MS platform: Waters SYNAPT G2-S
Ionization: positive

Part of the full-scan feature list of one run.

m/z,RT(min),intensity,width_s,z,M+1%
330.1793,0.78,2.3e3,9,-,-
423.2002,0.78,2.3e3,16,-,-
362.1093,0.78,2.2e3,18,-,-
351.1815,0.79,2.7e3,37,-,-
598.4569,0.79,2.5e3,15,-,-
673.3775,0.83,2.7e3,14,-,-
395.1947,0.83,2.5e3,21,-,-
539.9134,0.83,2.2e3,7,-,-
195.0889,0.83,2.1e3,17,-,-
440.1550,0.83,2.0e3,6,-,-
421.3277,0.85,2.7e3,14,-,-
419.3736,0.85,2.6e3,18,-,-
395.2774,0.85,2.6e3,18,-,-
325.1835,0.85,2.5e3,14,-,-
369.3369,0.86,3.8e3,23,-,-
519.4049,0.88,2.6e3,9,-,-
265.2531,0.88,2.5e3,31,-,-
173.0797,0.88,2.3e3,48,-,-
509.4565,0.88,2.3e3,36,-,-
639.5754,0.88,2.0e3,21,-,-
267.1636,0.90,3.0e3,32,-,-
327.2217,0.91,5.5e3,29,-,-
309.1738,0.91,2.8e3,19,-,-
139.9641,0.91,2.4e3,55,-,-
637.4050,0.93,3.0e3,23,-,-
544.4573,0.93,2.8e3,68,-,-
237.2219,0.93,2.5e3,33,-,-
162.9698,0.93,2.4e3,24,-,-
390.2130,0.93,2.1e3,23,-,-
338.1788,0.95,7.0e3,9,-,-
543.3647,0.95,3.0e3,62,-,-
471.2905,0.95,2.8e3,8,-,-
258.2443,0.95,2.2e3,13,-,-
548.9282,0.95,2.1e3,10,-,-
339.3453,0.95,2.1e3,36,-,-
148.9899,0.98,1.9e3,12,-,-
396.1716,1.00,2.3e3,14,-,-
214.9168,1.02,2.3e3,18,-,-
403.2191,1.02,2.2e3,7,-,-
495.4411,1.02,2.2e3,15,-,-
245.1387,1.02,2.1e3,17,-,-
480.4256,1.02,2.0e3,10,-,-
551.4084,1.03,3.3e3,21,-,-
463.2371,1.05,2.9e3,19,-,-
359.2451,1.05,2.9e3,34,-,-
431.2299,1.05,2.7e3,16,-,-
754.5509,1.05,2.7e3,13,-,-
395.2509,1.07,2.5e3,11,-,-
489.3984,1.09,2.1e3,4,-,-
482.4060,1.09,2.1e3,11,-,-
627.4767,1.10,2.9e3,44,-,-
343.2232,1.10,2.6e3,14,-,-
752.0737,1.10,2.3e3,15,-,-
565.3497,1.14,4.6e3,51,-,-
439.3547,1.14,2.9e3,16,-,-
303.2304,1.14,2.5e3,29,-,-
115.9648,1.14,2.5e3,48,-,-
331.1564,1.14,2.5e3,33,-,-
339.2210,1.14,2.4e3,22,-,-
133.9283,1.14,2.4e3,30,-,-
767.3473,1.16,2.5e3,28,-,-
285.2433,1.16,2.2e3,30,-,-
300.2930,1.17,3.0e3,19,-,-
365.2788,1.17,2.7e3,17,-,-
516.3618,1.17,2.5e3,23,-,-
440.1550,1.17,2.4e3,16,-,-
370.4324,1.17,2.3e3,30,-,-
539.9133,1.17,2.2e3,29,-,-
383.3154,1.19,3.7e3,28,-,-
365.2050,1.21,4.9e3,23,-,-
673.3774,1.21,3.0e3,20,-,-
193.0027,1.21,2.8e3,38,-,-
400.3427,1.21,2.3e3,6,-,-
714.5379,1.22,2.7e3,40,-,-
423.1997,1.22,2.6e3,45,-,-
351.2521,1.22,2.2e3,6,-,-
425.3748,1.22,2.2e3,19,-,-
258.2436,1.22,2.2e3,26,-,-
599.3219,1.24,2.4e3,9,-,-
540.4127,1.24,2.3e3,48,-,-
548.9281,1.24,2.2e3,16,-,-
395.2770,1.24,2.1e3,10,-,-
651.3978,1.24,2.1e3,12,-,-
429.1865,1.26,2.7e3,23,-,-
654.6014,1.26,2.4e3,9,-,-
324.2294,1.26,2.3e3,9,-,-
1078.8191,1.26,2.1e3,23,-,-
510.3287,1.26,2.0e3,8,-,-
368.2025,1.29,2.9e3,8,-,-
404.1189,1.29,2.2e3,11,-,-
409.1344,1.29,2.1e3,16,-,-
357.1719,1.29,1.8e3,7,-,-
309.1751,1.31,2.5e3,17,-,-
395.1955,1.31,2.4e3,8,-,-
449.1573,1.31,2.1e3,12,-,-
517.3691,1.33,2.3e3,7,-,-
524.3600,1.34,2.5e3,31,-,-
497.3101,1.34,2.2e3,6,-,-
397.2049,1.36,3.3e3,13,-,-
391.2274,1.36,2.7e3,16,-,-
489.3983,1.36,2.4e3,18,-,-
392.8158,1.36,2.1e3,31,-,-
663.4549,1.38,2.9e3,23,-,-
439.3546,1.38,2.4e3,16,-,-
667.9894,1.38,2.1e3,23,-,-
313.1459,1.40,2.2e3,15,-,-
296.2954,1.40,2.2e3,41,-,-
399.1820,1.40,1.9e3,11,-,-
327.2208,1.41,5.0e3,25,-,-
367.2598,1.41,2.8e3,12,-,-
390.2128,1.41,2.1e3,21,-,-
339.3460,1.41,2.1e3,11,-,-
331.1004,1.41,1.9e3,7,-,-
327.2271,1.45,5.3e3,24,-,-
598.4553,1.45,2.7e3,45,-,-
367.2124,1.45,2.3e3,8,-,-
427.2119,1.45,2.3e3,10,-,-
245.1388,1.45,2.0e3,14,-,-
351.2521,1.47,2.2e3,14,-,-
162.1003,1.47,2.2e3,15,-,-
482.4051,1.47,2.1e3,15,-,-
535.3367,1.48,2.9e3,41,-,-
419.3736,1.48,2.6e3,41,-,-
250.1786,1.48,2.5e3,64,-,-
569.4351,1.48,2.4e3,17,-,-
311.1274,1.48,2.3e3,17,-,-
495.3093,1.50,2.2e3,18,-,-
480.4250,1.52,2.3e3,27,-,-
440.1551,1.52,2.3e3,21,-,-
685.0170,1.52,2.2e3,25,-,-
194.1186,1.52,1.9e3,10,-,-
754.5514,1.53,2.6e3,24,-,-
449.1570,1.53,2.0e3,11,-,-
428.2851,1.53,1.9e3,20,-,-
353.3033,1.55,2.2e3,21,-,-
74.9533,1.55,2.2e3,7,-,-
383.2432,1.55,2.1e3,10,-,-
752.0744,1.55,2.1e3,16,-,-
457.3507,1.57,2.2e3,12,-,-
253.1425,1.57,1.9e3,16,-,-
621.4228,1.60,2.2e3,6,-,-
337.2724,1.62,2.0e3,9,-,-
132.9829,1.64,2.6e3,15,-,-
521.2423,1.65,2.4e3,18,-,-
517.3685,1.65,2.1e3,9,-,-
665.5120,1.65,2.0e3,11,-,-
365.2058,1.67,3.9e3,10,-,-
341.1772,1.67,2.7e3,19,-,-
443.2230,1.69,3.2e3,34,-,-
250.8948,1.69,2.0e3,8,-,-
453.3688,1.69,2.0e3,10,-,-
509.4565,1.71,2.3e3,21,-,-
483.3427,1.71,2.0e3,13,-,-
492.8627,1.71,2.0e3,12,-,-
843.3991,1.71,1.9e3,14,-,-
415.2377,1.72,2.8e3,5,-,-
425.3745,1.72,2.4e3,15,-,-
392.8159,1.72,2.1e3,11,-,-
395.2523,1.76,2.3e3,16,-,-
331.1562,1.76,2.2e3,9,-,-
307.1937,1.76,2.1e3,35,-,-
1078.8178,1.76,2.1e3,17,-,-
636.4900,1.76,2.1e3,9,-,-
339.2891,1.76,1.9e3,14,-,-
480.4255,1.78,2.4e3,5,-,-
399.1828,1.78,2.1e3,6,-,-
459.2692,1.79,2.9e3,8,-,-
340.1709,1.79,2.6e3,8,-,-
452.2828,1.79,2.4e3,25,-,-
367.2600,1.79,2.2e3,10,-,-
431.2304,1.83,3.0e3,17,-,-
343.2232,1.83,2.3e3,7,-,-
353.3027,1.83,2.1e3,4,-,-
762.3904,1.83,1.9e3,9,-,-
482.4048,1.84,2.4e3,9,-,-
438.3568,1.86,2.1e3,5,-,-
440.1555,1.88,2.0e3,7,-,-
471.2874,1.93,2.3e3,7,-,-
767.3476,1.93,2.3e3,8,-,-
